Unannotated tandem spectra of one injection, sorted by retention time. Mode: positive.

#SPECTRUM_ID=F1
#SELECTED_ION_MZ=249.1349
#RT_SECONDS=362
91.0508[999],92.0509[154],97.0342[43],101.0675[43],103.0522[884],104.0526[165],105.0645[123],106.0707[37],
111.0373[40],112.0697[48],113.0331[209],114.0373[99],115.0451[63],115.0903[37],118.0603[117],119.0646[54],
120.0804[641],121.0901[48],128.0467[156],130.0827[40],146.0579[124],156.0486[54]
END

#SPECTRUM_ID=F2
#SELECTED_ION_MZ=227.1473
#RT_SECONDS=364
96.0414[226],97.0665[177],104.0460[193],105.0379[115],107.0622[217],108.0902[108],109.0669[148],113.0709[999],
114.0716[420],115.0519[476],121.0567[137],124.0580[104],126.0508[101],130.0621[217],135.1006[113],136.1023[172],
137.1365[99],153.0623[106],153.1366[186],154.0623[229],166.0762[106],182.0981[132]
END

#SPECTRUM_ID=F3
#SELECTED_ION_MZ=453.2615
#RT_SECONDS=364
113.0689[999],114.0811[314],136.0635[256],143.0901[162],157.1128[170],227.1381[320],285.0698[176],288.1251[206],
289.0902[179],296.1169[162],308.1721[147],317.1268[173],320.1515[194],323.1275[150],324.1090[209],375.1373[176],
380.0920[162],396.1369[185],433.1474[188],435.1389[170],437.2058[282],451.1529[176]
END

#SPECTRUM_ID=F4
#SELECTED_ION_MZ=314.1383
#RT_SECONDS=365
99.0504[21],103.0527[24],106.0762[22],111.0898[24],130.0789[24],135.0876[19],141.0650[38],184.1232[20],
228.1519[21],252.0484[22],268.0925[21],279.0834[25],282.1111[32],288.1553[19],294.1669[21],295.0831[19],
296.1108[64],297.1022[37],298.1167[105],312.1179[34],312.2289[26],314.1358[999]
END

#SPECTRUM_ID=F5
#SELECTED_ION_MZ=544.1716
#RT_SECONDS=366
275.0824[107],284.1054[185],285.0964[118],287.0800[126],296.0899[357],300.0797[159],301.1417[187],302.0833[180],
303.0709[141],317.0964[392],318.0934[999],318.9979[113],319.1062[165],320.0928[113],363.0931[124],391.1303[126],
408.1068[120],454.1156[207],455.1314[128],473.1198[107],508.1591[229],528.2314[117]
END

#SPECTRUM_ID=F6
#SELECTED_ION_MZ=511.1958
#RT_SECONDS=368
113.0628[18],121.0639[16],136.0614[23],264.0732[33],283.1057[18],286.1233[22],296.1127[24],312.1194[18],
313.1360[17],317.1014[20],331.1313[16],333.1182[40],334.2126[19],361.1361[46],379.1493[792],380.1512[202],
381.1472[28],382.1558[21],511.1917[999]
END

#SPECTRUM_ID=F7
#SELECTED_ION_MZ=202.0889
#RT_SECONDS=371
89.0279[537],97.0061[378],102.0496[311],103.0824[470],104.0408[336],123.0798[336],130.0612[999],158.0560[252]
END

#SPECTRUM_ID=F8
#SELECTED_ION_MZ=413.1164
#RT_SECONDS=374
97.0636[495],98.0606[406],100.0764[524],103.0519[860],112.0695[465],125.0661[376],141.0514[475],165.0585[435],
170.0625[524],180.1059[475],234.0599[396],257.1188[495],265.1863[445],300.1346[425],310.1047[396],324.1163[485],
371.1459[524],379.1100[406],395.1862[435],396.0996[574],397.2056[653],411.1474[999]
END

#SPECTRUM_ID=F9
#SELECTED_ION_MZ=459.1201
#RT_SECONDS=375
101.9603[62],113.9663[59],121.0639[331],145.9819[65],252.0339[55],275.0517[130],278.1487[62],279.0824[188],
280.0247[999],281.0390[256],282.1043[127],290.1090[70],303.1001[63],322.0459[58],381.1647[103],413.1177[195],
415.1156[92],423.1209[64],424.1012[77],442.1378[53],443.1047[56],457.1767[113]
END

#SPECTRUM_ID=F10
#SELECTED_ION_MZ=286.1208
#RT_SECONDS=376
89.0345[129],105.0275[112],107.0454[141],109.0772[112],116.0587[314],116.9507[85],117.0325[314],118.0720[129],
122.0587[132],124.0683[85],134.0621[223],146.0638[135],156.0639[132],162.0595[784],163.0556[241],241.1007[270],
253.1627[112],268.1383[126],269.1165[999],270.1091[276],271.0867[167],284.0911[167]
END

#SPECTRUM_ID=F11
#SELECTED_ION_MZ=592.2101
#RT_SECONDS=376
103.0481[20],121.0630[119],136.0721[23],275.0412[81],277.0425[21],350.1155[32],352.1548[21],354.1086[25],
383.0862[20],396.0870[22],411.1225[47],412.1125[35],413.1120[999],413.9921[20],414.1220[163],415.1203[62],
416.1428[48],454.1262[67],455.1396[42]
END

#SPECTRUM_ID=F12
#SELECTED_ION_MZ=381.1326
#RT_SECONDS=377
103.0574[125],108.0364[128],121.0639[319],132.0376[125],136.0580[106],144.0403[108],144.0929[118],161.0773[125],
202.0851[385],210.0440[115],299.1421[123],303.1021[199],305.1602[101],318.1082[187],328.0961[103],336.1240[177],
343.0832[110],345.1001[690],347.0378[108],363.1071[486],364.1140[253],379.1496[999]
END

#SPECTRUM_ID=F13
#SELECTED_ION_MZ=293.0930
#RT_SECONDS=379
55.0358[221],107.0956[244],108.0571[697],113.0192[139],114.0893[523],117.0676[929],121.0646[999],125.0593[592],
132.0385[511],142.0834[592],160.0783[383],231.0443[163],260.0797[314],265.2030[244],273.1347[349],274.1084[569],
276.1249[430],277.0896[407],277.1568[441],279.3104[267],291.1349[302],291.2360[209]
END

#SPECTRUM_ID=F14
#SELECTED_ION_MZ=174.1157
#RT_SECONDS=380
98.0068[375],101.0188[135],102.0455[634],103.0507[922],107.0419[307],111.0720[471],113.0442[317],114.0374[413],
114.9309[355],121.0636[336],130.0676[999],158.0564[307]
END

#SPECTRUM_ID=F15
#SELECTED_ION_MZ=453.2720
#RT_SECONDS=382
86.0572[224],94.0605[98],96.0411[83],97.0627[96],111.0918[225],114.0815[999],115.0958[92],121.0630[472],
124.1087[793],125.0703[220],126.0716[78],126.1251[326],136.1113[535],153.1369[416],163.1123[83],181.1323[77],
227.1374[626],228.1451[185],271.1164[149],272.1094[184],273.1016[89],277.1160[124]
END

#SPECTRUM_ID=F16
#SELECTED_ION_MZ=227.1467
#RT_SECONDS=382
86.0878[164],93.0536[56],94.0590[97],95.0564[72],98.0544[90],99.0546[53],106.0580[53],107.0744[95],
110.0502[79],110.0947[79],114.0629[999],115.0804[115],124.1114[196],126.0413[74],136.1149[149],137.1116[70],
143.0782[72],153.1387[372],154.1357[51],166.1171[53],181.1300[97],199.1363[129]
END

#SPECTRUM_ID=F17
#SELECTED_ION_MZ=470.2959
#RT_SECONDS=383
86.0572[51],96.0405[70],100.0711[57],103.0480[64],111.0932[49],114.0857[332],121.0630[55],124.1092[139],
129.0629[41],130.0639[892],131.0698[191],136.1048[78],138.0537[39],153.1351[91],158.1047[43],227.1445[180],
244.0912[64],291.1160[38],293.0918[999],294.0989[134],454.1671[45],468.1964[70]
END

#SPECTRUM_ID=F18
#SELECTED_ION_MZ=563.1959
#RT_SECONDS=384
127.0363[62],136.0697[112],268.1063[65],275.1231[70],293.0953[999],294.0900[120],296.1083[62],302.0783[78],
304.1287[75],316.1241[101],321.0995[74],334.1274[84],335.1398[95],336.0996[117],337.0922[146],338.1308[212],
339.0961[84],340.1221[86],363.1126[99],526.1583[115],527.1824[90],561.2136[109]
END

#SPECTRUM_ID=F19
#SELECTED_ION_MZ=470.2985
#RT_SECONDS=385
96.0495[38],111.0954[54],114.0663[119],115.0855[49],121.0599[69],124.1095[152],126.0500[57],126.1183[33],
130.0616[999],131.0680[42],132.0772[50],136.1059[65],153.1404[124],181.0815[36],227.1385[79],243.1347[45],
244.1112[33],291.2429[46],293.0914[303],296.1223[39],332.1152[49],347.1259[36]
END

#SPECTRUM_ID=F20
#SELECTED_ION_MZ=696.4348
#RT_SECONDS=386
153.1385[81],181.1352[103],227.1468[143],228.1496[23],453.2695[999],454.2719[345],455.2725[46]
END

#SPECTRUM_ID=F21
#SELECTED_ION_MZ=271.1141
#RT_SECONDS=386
91.0508[248],93.0559[283],96.0528[180],97.0682[180],98.0702[230],99.0157[661],105.0341[391],109.0735[396],
111.0263[194],113.0364[198],114.1156[207],115.0537[999],116.0436[347],124.0824[203],125.0650[787],128.0491[607],
141.0599[211],146.0597[225],199.0631[248],225.1029[203],253.1187[180],255.1188[423]
END

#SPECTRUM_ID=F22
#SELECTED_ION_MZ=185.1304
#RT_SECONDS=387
62.8913[95],83.9571[65],98.1010[95],101.0677[100],112.1097[999],113.0406[173],114.1097[27],115.0639[100],
117.0675[240],128.0536[165],140.1070[189],141.0981[132],157.1289[124]
END

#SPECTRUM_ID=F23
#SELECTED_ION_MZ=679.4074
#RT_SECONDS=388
124.1096[119],153.1535[139],154.1420[135],227.1476[301],287.1050[130],354.1851[135],388.0914[164],416.1361[242],
434.1507[132],435.1582[385],437.1437[233],438.1183[210],451.0578[194],452.0559[306],453.0779[271],453.2609[999],
454.1431[326],454.2549[495],455.0826[119],478.1041[166],493.0757[157],506.1753[123]
END

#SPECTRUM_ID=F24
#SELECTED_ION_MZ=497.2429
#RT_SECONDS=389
98.0524[33],101.0340[21],113.0447[22],124.0757[107],125.0703[138],128.0503[86],199.0571[26],253.1080[22],
271.1101[999],272.1123[179],273.1053[41],274.1095[55],302.1290[22],315.1111[21],363.1138[27],478.1301[25],
479.1368[21]
END

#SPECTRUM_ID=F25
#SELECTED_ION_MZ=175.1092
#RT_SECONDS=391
102.0582[480],103.0678[298],104.0459[999],110.0491[221],117.0968[154],118.0536[403],120.0484[307],130.0638[903],
132.1008[259],144.9586[86],157.0757[355]
END

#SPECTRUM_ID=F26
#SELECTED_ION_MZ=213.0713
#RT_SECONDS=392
94.0616[44],96.0714[50],97.0113[78],98.0568[57],103.0478[59],113.0354[692],114.0400[100],115.0518[258],
116.0662[146],119.0821[48],120.0518[42],129.0457[134],134.0633[67],134.9156[66],140.0506[999],141.0453[217],
142.0511[105],154.0792[57],166.0522[142],167.0602[129],169.0724[44],185.0646[149]
END

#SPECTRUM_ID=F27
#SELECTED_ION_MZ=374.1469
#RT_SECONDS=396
97.0636[83],101.0663[75],103.0459[124],105.0614[88],107.0520[190],121.0607[171],136.0582[326],266.0815[81],
284.1062[85],286.1322[85],309.1792[73],311.0865[146],313.1153[108],323.1018[88],354.1356[114],355.1424[111],
356.1229[111],357.0964[91],358.1077[75],372.1716[157],372.3043[76],374.1473[999]
END

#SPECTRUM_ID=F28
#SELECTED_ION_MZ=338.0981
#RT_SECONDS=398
98.0870[366],106.0667[437],111.0573[379],120.0895[287],121.0646[294],130.0662[424],136.0644[601],146.0249[313],
148.0762[268],153.0589[372],253.0722[287],261.1173[477],267.0952[268],274.1009[464],276.1132[333],277.1493[327],
294.1036[268],305.1451[372],319.0847[673],321.1123[274],324.2372[294],336.1217[999]
END

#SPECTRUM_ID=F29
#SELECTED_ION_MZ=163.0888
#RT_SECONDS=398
105.0704[999],161.1038[256]
END

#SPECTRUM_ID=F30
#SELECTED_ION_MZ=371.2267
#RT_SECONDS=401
103.0484[327],105.0745[315],121.0607[280],129.0522[327],256.9917[286],263.0844[432],274.0724[280],276.0936[614],
278.0781[269],293.1088[345],302.1642[333],319.0734[310],326.0948[286],329.1477[292],334.1743[304],351.1342[391],
351.3239[321],352.1223[491],354.1084[310],355.1165[403],356.1367[327],369.1370[999]
END

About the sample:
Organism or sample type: Streptomyces
Acquired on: GCT
Study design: Streptomyces isolates were obtained from marine sponges around an island and profiled by mass spectrometry. The runs are four different isolates without replicates or a designed comparison.
Run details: setting: marine sponge-associated; material: bacterial culture isolated from marine sponge
Dataset: Streptomyces from around Sabang island
Accession: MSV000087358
